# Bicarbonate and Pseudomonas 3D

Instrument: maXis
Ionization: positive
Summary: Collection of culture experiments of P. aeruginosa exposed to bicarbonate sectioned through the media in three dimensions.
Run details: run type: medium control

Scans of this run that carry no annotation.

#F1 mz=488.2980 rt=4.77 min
# main peaks (>20%)
470.281, 488.299
# other peaks (<20%)
84.087, 121.099, 124.935, 188.065, 206.936, 227.173, 237.144, 243.057, 248.953, 275.070, 307.097, 312.070, 324.919, 343.090, 406.240, 416.334

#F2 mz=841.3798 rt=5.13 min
# main peaks (>20%)
437.194, 438.193
# other peaks (<20%)
120.082, 152.059, 199.177, 352.927, 413.289, 424.273, 427.186, 510.879, 524.774, 539.281, 570.255, 608.211, 638.785, 650.641, 663.225, 699.087

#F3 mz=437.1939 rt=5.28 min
# main peaks (>20%)
437.192
# other peaks (<20%)
103.057, 114.087, 153.014, 172.944, 181.957, 191.081, 208.925, 249.147, 277.190, 283.986, 287.137, 296.204, 299.168, 316.825, 335.051, 339.230, 377.997

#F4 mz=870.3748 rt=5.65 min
# main peaks (>20%)
437.193, 438.198, 439.192
# other peaks (<20%)
164.930, 237.857, 272.035, 286.178, 343.240, 400.204, 453.170, 453.248, 454.096, 454.174, 455.167, 456.172, 475.788, 541.074, 700.365

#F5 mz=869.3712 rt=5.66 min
# main peaks (>20%)
437.195, 438.200, 453.167
# other peaks (<20%)
136.076, 211.152, 258.138, 296.965, 300.186, 389.175, 404.771, 408.073, 435.695, 438.063, 454.167, 455.171, 466.919, 562.030, 797.035

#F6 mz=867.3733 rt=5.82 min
# main peaks (>20%)
437.192, 453.168, 454.169
# other peaks (<20%)
101.069, 184.087, 349.192, 381.934, 438.196, 455.169, 456.166, 456.654, 464.136, 484.911, 545.091, 546.256, 607.491, 649.349, 815.351

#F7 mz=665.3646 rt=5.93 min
# main peaks (>20%)
437.195, 438.195
# other peaks (<20%)
107.059, 124.088, 186.077, 203.819, 242.107, 249.134, 264.772, 272.960, 333.162, 385.836, 399.183, 409.230, 423.188, 433.365, 471.159, 626.370

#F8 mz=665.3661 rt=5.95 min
# main peaks (>20%)
437.191, 438.197
# other peaks (<20%)
119.091, 124.035, 129.105, 158.106, 251.034, 317.938, 328.927, 341.071, 396.831, 405.331, 411.792, 431.101, 434.061, 439.209, 491.067, 513.119

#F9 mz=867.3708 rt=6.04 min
# main peaks (>20%)
437.193, 453.168, 454.171, 455.163
# other peaks (<20%)
265.125, 298.889, 307.142, 417.207, 421.130, 446.482, 453.080, 456.170, 456.968, 535.742, 608.304, 674.314, 706.888, 753.071

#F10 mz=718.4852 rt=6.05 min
# main peaks (>20%)
304.285, 437.200, 438.194, 575.499, 577.515
# other peaks (<20%)
184.069, 248.179, 268.072, 282.272, 304.375, 305.290, 305.296, 306.290, 309.176, 418.056, 437.250, 453.169, 491.133

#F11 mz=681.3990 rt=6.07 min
# main peaks (>20%)
437.193, 438.197
# other peaks (<20%)
84.078, 99.979, 136.055, 136.072, 215.140, 218.048, 256.984, 281.136, 353.077, 412.135, 413.124, 439.192, 493.303, 549.159, 551.115, 584.316

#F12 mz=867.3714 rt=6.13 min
# main peaks (>20%)
453.168, 454.170
# other peaks (<20%)
102.053, 115.037, 135.086, 155.014, 200.971, 212.101, 251.163, 256.796, 437.194, 438.200, 446.878, 451.212, 455.173, 504.260, 603.535, 604.547

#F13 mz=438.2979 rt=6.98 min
# main peaks (>20%)
140.067, 266.286, 267.287
# other peaks (<20%)
95.077, 133.072, 139.065, 145.143, 158.066, 184.076, 237.131, 241.158, 242.286, 246.984, 254.114, 330.862, 331.220, 364.260, 420.303

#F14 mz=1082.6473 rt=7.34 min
# main peaks (>20%)
482.324
# other peaks (<20%)
288.196, 341.303, 342.310, 358.819, 365.804, 462.408, 465.321, 475.827, 483.331, 484.399, 504.302, 506.321, 525.395, 546.350, 752.603, 756.545, 808.616

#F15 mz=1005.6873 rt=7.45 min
# main peaks (>20%)
524.372, 525.379
# other peaks (<20%)
184.079, 293.209, 374.062, 482.322, 487.787, 505.311, 524.475, 526.284, 526.429, 527.411, 539.296, 546.356, 547.352, 602.382, 660.286, 738.096

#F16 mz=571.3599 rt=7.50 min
# main peaks (>20%)
149.021, 205.086, 279.160, 291.228, 293.208, 293.242, 301.142
# other peaks (<20%)
110.099, 223.179, 246.088, 290.153, 294.234, 295.151, 295.227, 301.014, 302.149, 525.335, 538.336

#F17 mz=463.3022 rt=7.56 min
# main peaks (>20%)
463.300
# other peaks (<20%)
124.088, 135.122, 139.030, 142.018, 149.090, 164.923, 181.102, 185.110, 186.088, 215.058, 215.084, 219.141, 222.099, 237.104, 312.321, 319.098, 357.663

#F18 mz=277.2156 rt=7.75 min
# main peaks (>20%)
97.120, 121.029, 149.023
# other peaks (<20%)
69.071, 116.972, 121.058, 135.082, 145.105, 150.026, 161.130, 173.096, 178.071, 178.095, 181.121, 192.050, 219.112, 248.095, 275.208

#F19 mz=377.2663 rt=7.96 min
# main peaks (>20%)
49.030, 105.126, 133.101, 168.164, 172.087, 172.952, 179.144, 182.082, 183.044, 183.096, 184.054, 205.158, 207.136, 215.183, 272.123, 317.180, 329.103, 343.226

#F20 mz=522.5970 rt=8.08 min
# main peaks (>20%)
184.072, 271.317, 522.594
# other peaks (<20%)
81.034, 105.073, 116.069, 120.084, 139.025, 151.072, 195.069, 209.077, 275.347, 335.255, 360.327, 361.335, 373.312, 477.211, 502.320

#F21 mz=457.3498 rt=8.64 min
# main peaks (>20%)
99.047, 343.224, 455.509, 457.351
# other peaks (<20%)
130.096, 135.067, 140.987, 158.048, 172.142, 232.213, 254.293, 261.133, 261.995, 391.354, 395.316, 439.249, 454.499, 455.367

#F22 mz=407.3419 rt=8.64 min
# main peaks (>20%)
184.073, 264.273, 407.343
# other peaks (<20%)
107.084, 123.076, 124.997, 144.091, 149.102, 159.082, 182.082, 183.087, 185.078, 196.103, 205.124, 361.100, 373.308, 391.771, 405.298

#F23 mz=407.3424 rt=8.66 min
# main peaks (>20%)
407.343
# other peaks (<20%)
95.087, 96.084, 108.085, 111.078, 155.931, 174.952, 182.085, 183.087, 184.075, 215.142, 221.224, 256.127, 264.268, 265.271, 307.198, 405.296, 405.327

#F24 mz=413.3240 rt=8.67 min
# main peaks (>20%)
361.312, 413.325
# other peaks (<20%)
86.101, 95.085, 105.069, 115.075, 136.120, 137.136, 139.110, 141.093, 155.014, 163.147, 184.074, 262.877, 282.283, 295.162, 384.039, 394.364

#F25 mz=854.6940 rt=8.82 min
# main peaks (>20%)
184.075, 854.702
# other peaks (<20%)
81.068, 83.065, 98.983, 124.999, 185.081, 186.074, 283.015, 305.114, 305.980, 321.955, 509.347, 562.883, 578.522, 673.626, 682.498, 852.670

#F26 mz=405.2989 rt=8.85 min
# main peaks (>20%)
91.056, 94.070, 109.107, 120.081, 159.112, 166.089, 182.082, 183.133, 184.071, 251.062, 258.010, 258.132, 264.266, 277.223, 306.278, 306.818, 332.291, 405.304

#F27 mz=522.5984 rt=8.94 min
# main peaks (>20%)
522.597
# other peaks (<20%)
89.060, 123.069, 135.007, 138.099, 140.070, 141.072, 193.136, 220.096, 227.033, 237.147, 258.311, 263.135, 263.168, 270.314, 325.235, 404.387, 469.061

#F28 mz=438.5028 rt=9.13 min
# main peaks (>20%)
438.501
# other peaks (<20%)
85.098, 95.081, 102.071, 118.088, 119.078, 121.101, 125.071, 144.110, 154.965, 169.109, 176.148, 185.127, 214.106, 216.170, 326.304, 347.229, 436.404

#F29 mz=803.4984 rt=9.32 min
# main peaks (>20%)
184.073, 283.997
# other peaks (<20%)
185.073, 264.262, 265.005, 265.987, 266.994, 268.002, 285.000, 310.016, 502.499, 503.503, 520.508, 521.513, 522.606, 523.596, 619.530, 801.572

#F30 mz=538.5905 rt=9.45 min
# main peaks (>20%)
264.266, 282.274, 286.312, 493.340, 520.580, 538.589
# other peaks (<20%)
86.095, 89.058, 105.071, 148.053, 183.122, 254.273, 254.295, 272.140, 284.298, 535.581, 536.301, 536.604

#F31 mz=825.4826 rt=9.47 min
# main peaks (>20%)
135.023, 184.073, 305.982, 306.980, 645.480, 825.486
# other peaks (<20%)
86.098, 97.101, 134.089, 141.084, 146.979, 185.079, 262.249, 303.980, 307.995, 476.304, 542.488, 726.691

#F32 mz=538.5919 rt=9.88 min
# main peaks (>20%)
264.265, 495.300, 496.305, 536.577, 538.593
# other peaks (<20%)
142.160, 158.129, 167.145, 181.159, 256.261, 266.284, 282.317, 286.311, 287.317, 491.441, 495.386, 520.586, 522.529

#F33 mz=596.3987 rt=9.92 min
# main peaks (>20%)
124.086, 125.082, 305.134, 417.254
# other peaks (<20%)
86.097, 109.103, 125.072, 126.072, 148.089, 282.320, 286.309, 361.194, 362.199, 418.265, 419.261, 473.323, 474.314, 496.305

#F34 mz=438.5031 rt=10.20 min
# main peaks (>20%)
438.504
# other peaks (<20%)
86.094, 101.075, 107.085, 109.098, 116.098, 116.985, 175.147, 186.183, 200.197, 214.010, 214.217, 214.251, 228.233, 242.243, 242.285, 270.281, 419.384

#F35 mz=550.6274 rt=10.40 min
# main peaks (>20%)
250.253, 264.268, 282.277, 550.622
# other peaks (<20%)
109.099, 252.270, 265.269, 268.131, 278.287, 282.317, 283.315, 296.328, 351.342, 413.346, 516.501, 523.405, 534.517, 543.709

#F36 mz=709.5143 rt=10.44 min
# main peaks (>20%)
184.072, 495.266, 551.331, 552.332, 607.391, 608.397, 663.455, 664.460
# other peaks (<20%)
163.145, 327.087, 440.200, 496.275, 553.329, 607.513, 609.401, 665.456, 683.757, 707.488

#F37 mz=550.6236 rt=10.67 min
# main peaks (>20%)
86.094, 151.121, 167.111, 207.067, 208.001, 209.097, 247.231, 254.288, 265.215, 265.271, 269.268, 282.316, 284.289, 320.249, 338.348, 352.397, 492.548, 550.627

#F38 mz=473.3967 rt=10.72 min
# main peaks (>20%)
251.047, 307.109, 363.174, 471.325, 473.396
# other peaks (<20%)
118.071, 169.013, 172.121, 219.052, 226.224, 241.290, 258.288, 348.137, 364.175, 429.372, 435.395, 471.381, 471.460

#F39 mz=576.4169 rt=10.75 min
# main peaks (>20%)
363.172, 364.174, 419.234, 475.294, 536.572, 537.577, 573.560
# other peaks (<20%)
144.075, 278.290, 293.252, 307.111, 313.128, 331.332, 363.258, 420.242, 516.555, 521.419, 574.435

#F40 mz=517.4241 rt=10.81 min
# main peaks (>20%)
124.086, 133.091, 139.110, 206.079, 265.190, 270.320, 326.307, 347.200, 370.346, 389.382, 417.885, 471.411, 498.416, 502.289, 514.498, 515.415, 515.448, 517.429

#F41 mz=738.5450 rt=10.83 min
# main peaks (>20%)
164.009, 184.071, 601.511, 738.548
# other peaks (<20%)
120.963, 163.094, 184.116, 189.123, 208.112, 286.319, 324.292, 439.245, 453.371, 602.171, 607.994, 695.447, 718.482, 735.585

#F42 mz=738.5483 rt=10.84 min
# main peaks (>20%)
164.013, 738.552
# other peaks (<20%)
93.072, 105.110, 120.964, 184.073, 185.070, 268.056, 338.316, 483.306, 563.105, 577.521, 595.450, 601.577, 643.441, 697.494, 736.536, 736.784

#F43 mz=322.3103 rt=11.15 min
# main peaks (>20%)
110.058, 322.312
# other peaks (<20%)
121.059, 123.082, 125.086, 131.086, 139.100, 152.104, 154.063, 166.123, 168.138, 236.073, 244.146, 255.138, 261.117, 275.234, 282.310, 320.170

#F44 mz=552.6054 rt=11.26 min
# main peaks (>20%)
254.278, 255.284, 268.298, 270.313, 282.313, 534.560, 536.570, 550.629
# other peaks (<20%)
142.096, 144.117, 219.114, 269.300, 284.295, 452.478, 464.515, 492.549, 505.210, 535.563

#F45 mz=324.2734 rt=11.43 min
# main peaks (>20%)
112.021, 324.273
# other peaks (<20%)
79.059, 95.085, 99.012, 111.076, 113.033, 126.100, 130.076, 163.041, 188.122, 199.147, 210.114, 256.267, 277.204, 279.233, 282.316, 322.297

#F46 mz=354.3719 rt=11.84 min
# main peaks (>20%)
102.090, 336.365, 354.374
# other peaks (<20%)
88.074, 93.066, 101.075, 111.042, 116.101, 132.103, 135.118, 148.089, 178.105, 200.073, 223.101, 262.217, 306.271, 313.121, 337.376

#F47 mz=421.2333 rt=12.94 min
# main peaks (>20%)
73.946, 147.051, 172.171, 177.167, 190.134, 191.171, 200.204, 221.152, 231.236, 256.259, 280.313, 307.128, 354.370, 383.291, 387.087, 387.158, 419.393, 421.234
